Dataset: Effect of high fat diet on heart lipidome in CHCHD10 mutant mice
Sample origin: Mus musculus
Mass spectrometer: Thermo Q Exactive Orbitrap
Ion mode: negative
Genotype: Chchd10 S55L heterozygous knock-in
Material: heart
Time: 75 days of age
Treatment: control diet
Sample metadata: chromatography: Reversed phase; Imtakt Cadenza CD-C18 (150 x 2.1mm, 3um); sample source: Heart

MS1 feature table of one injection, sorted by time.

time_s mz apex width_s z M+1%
1332 806.598 2.9e5 13 1 53
1332 807.458 2.5e5 6 1 51
1332 638.572 2.3e5 14 - -
1332 791.539 2.3e5 13 1 46
1332 833.700 2.2e5 8 1 66
1332 958.791 2.0e5 11 1 60
1332 972.806 1.9e5 7 1 53
1332 814.633 1.8e5 8 1 43
1332 832.608 1.7e5 44 - -
1332 715.620 1.6e5 10 1 41
1332 944.776 8.5e4 8 1 59
1332 824.496 8.3e4 11 - -
1332 271.055 7.4e4 41 - -
1332 745.632 7.0e4 16 - -
1332 787.542 6.1e4 13 - -
1332 788.546 5.5e4 9 - -
1333 784.624 2.2e5 9 1 48
1333 601.897 1.0e5 14 - -
1333 781.511 9.1e4 8 - -
1333 735.628 7.8e4 9 - -
1333 671.594 7.3e4 7 - -
1333 907.677 6.3e4 10 - -
1333 746.634 5.9e4 5 - -
1334 1494.953 3.8e5 9 - -
1334 916.702 3.4e5 9 1 65
1334 890.687 2.4e5 10 1 67
1334 698.631 2.0e5 9 1 57
1334 783.439 1.7e5 8 1 50
1334 654.605 1.4e5 7 1 42
1334 1367.902 1.0e5 9 1 96
1334 728.643 7.9e4 8 - -
1334 570.902 7.9e4 15 - -
1334 1515.932 7.4e4 8 - -
1334 688.603 6.6e4 8 1 27
1334 407.188 5.9e4 43 - -
1334 361.164 4.9e4 12 - -
1335 745.463 2.2e5 9 1 37
1335 807.684 2.1e5 9 1 43
1335 932.776 1.7e5 7 1 51
1335 758.607 1.6e5 11 1 61
1335 781.441 1.4e5 9 1 75
1335 718.638 1.1e5 8 1 59
1335 1278.181 9.3e4 7 1 82
1335 1305.201 9.2e4 8 1 82
1335 718.576 7.8e4 6 - -
1335 933.693 6.7e4 13 1 64
1335 846.679 5.8e4 11 - -
1335 736.647 5.6e4 13 - -
1335 666.155 5.4e4 5 - -
1336 780.583 2.5e5 9 1 59
1336 765.522 1.4e5 11 - -
1336 1085.781 9.6e4 11 1 96
1336 1125.793 8.4e4 26 1 76
1336 676.626 8.1e4 6 - -
1336 782.513 5.1e4 14 - -
1336 795.481 4.9e4 6 - -
1337 1565.963 3.1e5 305 1 63
1337 666.546 2.6e5 8 - -
1337 666.558 2.2e5 7 - -
1337 1004.771 1.3e5 8 1 91
1337 870.705 1.2e5 7 1 42
1337 683.534 1.1e5 12 - -
1337 424.178 1.0e5 32 - -
1337 761.527 7.1e4 8 - -
1337 748.403 6.5e4 6 - -
1337 1516.934 6.4e4 12 - -
1337 796.480 6.3e4 8 1 57
1337 755.494 5.0e4 7 - -
1339 887.725 3.1e5 9 1 60
1339 786.635 1.3e5 14 1 46
1339 1030.785 1.2e5 9 1 46
1339 650.610 1.2e5 9 - -
1339 904.713 7.0e4 6 1 56
1339 624.594 7.0e4 7 1 51
1339 714.607 6.2e4 9 - -
1339 692.541 5.8e4 5 - -
1339 785.439 5.4e4 7 - -
1340 1393.918 1.8e5 13 1 84
1341 1441.916 7.3e4 7 1 73
1341 1569.979 6.9e4 12 1 97
1341 248.922 6.2e4 45 - -
1342 1419.935 4.9e5 13 1 80
1342 1541.951 7.1e4 7 1 91
1342 980.771 6.1e4 9 1 57
1343 1467.930 5.2e5 11 1 94
1343 1491.931 1.2e5 9 1 103
1343 1530.928 1.1e5 6 1 77
1343 1552.909 9.6e4 6 1 105
1343 1061.780 7.6e4 13 1 54
1343 1006.783 5.4e4 13 1 58
1343 755.654 5.2e4 9 - -
1346 828.650 5.3e5 8 1 48
1346 1011.764 4.7e5 12 1 100
1346 738.663 7.1e4 9 1 48
1346 789.771 6.1e4 15 1 51
1346 793.657 5.7e4 9 1 52
1347 723.626 2.8e5 11 1 45
1347 985.749 2.1e5 7 1 54
1347 1580.938 1.6e5 8 1 90
1347 696.643 1.3e5 8 - -
1347 1533.924 1.2e5 13 1 78
1347 1585.936 9.8e4 9 1 102
1347 1195.815 6.6e4 9 1 69
1347 298.156 5.1e4 13 - -
1348 1037.780 6.0e5 9 1 63
1348 1497.123 6.5e4 6 - -
1349 339.200 5.7e5 387 - -
1349 669.624 4.0e5 8 1 27
1349 685.612 2.4e5 6 1 37
1349 729.637 1.3e5 8 1 46
1349 747.481 9.5e4 8 2 97
1349 658.594 6.1e4 6 - -
1349 702.618 5.3e4 7 - -
1350 1545.977 6.0e5 8 1 86
1350 712.648 3.4e5 9 1 47
1350 946.791 2.4e5 7 1 69
1350 960.807 2.1e5 7 1 72
1350 974.822 1.9e5 7 1 56
1350 1369.918 1.8e5 9 1 81
1350 1433.950 1.5e5 12 1 85
1350 1014.782 7.7e4 13 1 55
1350 1568.967 6.5e4 6 - -
1350 933.779 6.4e4 7 - -
1350 821.700 6.1e4 5 - -
1350 774.629 6.0e4 6 - -
1350 289.057 5.8e4 14 - -
1350 763.604 5.1e4 6 - -
1350 1579.916 5.0e4 7 - -
1352 1493.946 4.5e5 6 1 91
1352 634.612 4.1e5 7 1 57
1352 748.608 3.3e5 6 1 43
1352 794.596 9.3e4 6 1 74
1352 309.171 8.4e4 49 - -
1352 1417.913 6.8e4 6 1 119
1352 1063.795 6.1e4 7 1 59
1352 900.771 5.2e4 6 - -
1352 1561.938 4.9e4 6 - -
1353 1443.932 5.5e5 5 1 78
1353 379.269 5.2e5 315 - -
1353 1056.801 1.5e5 7 1 82
1353 1426.966 9.8e4 5 - -
1353 377.273 8.0e4 101 - -
1353 1399.945 7.2e4 4 - -
1353 1556.934 7.0e4 5 - -
1353 1484.970 6.9e4 7 - -
1353 451.292 5.9e4 13 - -
1354 236.105 1.5e5 141 - -
1354 759.760 1.4e5 14 1 66
1354 664.625 1.3e5 7 - -
1354 1127.811 9.7e4 6 1 64
1355 779.599 1.3e5 9 1 80
1355 875.844 8.2e4 7 1 58
1355 735.479 5.6e4 10 2 75
1357 362.245 3.5e5 10 - -
1357 361.994 3.2e5 9 - -
1357 1447.722 3.1e5 9 2 90
1357 665.621 2.7e5 8 - -
1357 1448.259 1.5e5 12 - -
1357 1450.214 1.5e5 5 - -
1357 1485.908 1.4e5 10 1 101
1357 1547.885 9.6e4 13 - -
1357 362.119 8.7e4 8 - -
1357 1475.422 8.1e4 13 - -
1357 710.471 8.0e4 8 2 108
1359 1105.190 3.8e5 6 2 95
1359 695.996 2.2e5 307 - -
1359 1447.669 1.7e5 7 - -
1359 1531.918 8.7e4 6 1 137
1359 1390.885 6.6e4 7 - -
1359 361.872 6.6e4 6 2 48
1360 831.459 5.6e5 13 1 49
1360 1447.508 1.0e5 10 - -
1360 1432.939 9.0e4 8 - -
1360 1118.198 5.9e4 5 - -
1360 695.466 5.2e4 6 - -
1361 748.988 1.4e5 8 - -
1361 748.486 8.7e4 7 - -
1362 736.487 3.3e5 7 2 65
1362 1474.227 6.5e4 6 - -
1362 1459.958 5.3e4 8 - -
1363 683.639 2.0e5 7 - -
1363 1409.956 1.0e5 7 1 77
1363 368.498 7.2e4 8 - -
1363 726.662 6.8e4 7 - -
1363 368.749 5.5e4 9 - -
1363 850.473 5.1e4 7 - -
1364 885.549 5.4e5 6 - -
1364 790.539 4.6e5 5 1 48
1364 854.592 3.2e5 6 1 50
1364 830.591 2.3e5 5 1 40
1364 720.652 1.6e5 13 1 57
1364 766.539 1.5e5 5 - -
1364 776.433 6.5e4 6 - -
1364 833.611 5.4e4 10 - -
1366 648.627 3.0e5 8 1 48
1366 1461.981 2.5e5 10 1 78
1366 762.623 9.8e4 9 1 66
1366 831.818 9.4e4 10 1 51
1366 960.806 8.4e4 6 1 69
1366 1511.935 6.0e4 7 1 81
